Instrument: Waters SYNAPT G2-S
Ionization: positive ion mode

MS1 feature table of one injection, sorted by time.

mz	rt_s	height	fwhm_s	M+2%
232.888	277	8.6e1	4	-
261.488	277	2.4e2	4	-
195.120	277	2.3e2	8	-
103.955	277	1.8e2	5	-
279.861	277	1.7e2	4	-
275.886	277	1.6e2	5	-
118.085	277	1.4e2	2	-
110.009	277	7.7e1	1	-
224.489	277	2.1e2	7	-
175.917	277	1.3e2	5	-
131.968	277	1.3e2	1	-
140.067	277	1.2e2	6	-
790.335	277	1.0e2	3	-
197.128	277	7.2e1	2	-
413.262	278	1.9e2	3	-
223.906	278	1.7e2	1	-
124.955	278	1.0e2	1	-
111.968	278	3.2e2	2	-
166.957	278	2.4e2	5	-
121.971	278	2.0e2	2	-
219.895	278	1.4e2	2	-
218.865	278	1.0e2	2	-
152.055	278	2.0e2	3	-
169.905	278	1.9e2	6	-
191.931	278	1.8e2	2	-
192.931	278	1.3e2	7	-
526.951	278	2.7e2	1	-
161.010	278	2.1e2	5	-
177.126	278	2.0e2	3	-
247.889	278	1.7e2	7	-
304.890	278	1.6e2	2	-
236.941	278	1.5e2	2	-
450.016	278	1.5e2	7	-
275.890	278	1.4e2	2	-
229.983	279	1.5e2	5	-
145.034	279	1.6e2	5	-
154.965	279	1.6e2	3	-
229.139	279	9.7e1	2	-
215.022	280	2.4e2	3	-
226.014	280	1.9e2	7	-
196.909	280	1.4e2	2	-
179.061	280	1.3e2	2	-
169.015	280	1.3e2	3	-
116.975	280	2.9e2	3	-
209.979	280	2.0e2	3	-
94.965	280	1.9e2	8	-
223.904	280	1.7e2	3	-
194.933	280	8.8e1	2	-
114.964	280	2.0e2	3	-
233.491	280	1.7e2	1	-
112.051	280	1.0e2	1	-
252.960	280	9.6e1	3	-
145.928	280	2.0e2	5	-
187.923	280	1.7e2	1	-
183.110	281	2.6e2	2	-
115.963	281	2.5e2	4	-
275.885	281	1.8e2	4	-
140.068	281	1.1e2	2	-
625.130	281	2.0e2	4	-
109.969	281	1.6e2	3	-
395.673	281	1.5e2	4	-
290.435	281	9.8e1	3	-
296.903	281	9.1e1	2	-
179.064	281	1.5e2	2	-
158.960	282	4.5e2	4	-
156.040	282	2.5e2	2	-
301.073	282	2.1e2	4	-
92.966	282	1.3e2	6	-
114.960	282	1.3e2	2	-
279.861	282	1.1e2	3	-
280.870	282	1.0e2	3	-
526.944	282	8.2e1	2	-
305.953	282	3.1e2	4	-
241.479	282	1.8e2	6	-
233.098	282	1.0e2	3	-
114.968	282	2.1e2	2	-
141.984	282	1.8e2	3	-
155.974	282	9.1e1	2	-
218.864	282	1.2e2	3	-
166.960	282	9.5e1	1	-
112.965	282	8.7e1	2	-
139.988	283	4.8e2	4	-
156.041	283	2.5e2	8	-
223.905	283	2.1e2	4	-
624.128	283	2.0e2	7	-
177.948	283	9.4e1	2	-
197.899	283	6.9e1	2	-
233.075	283	2.4e2	1	-
170.094	283	1.3e2	4	-
191.144	283	1.2e2	1	-
429.037	283	3.0e2	4	-
145.034	283	1.9e2	2	-
121.972	283	2.4e2	1	-
199.179	283	2.0e2	4	-
125.986	283	1.7e2	9	-
152.053	283	1.2e2	1	-
219.054	284	4.4e2	6	-
102.012	284	4.1e2	9	-
246.859	284	3.4e2	3	-
181.985	284	1.7e2	3	-
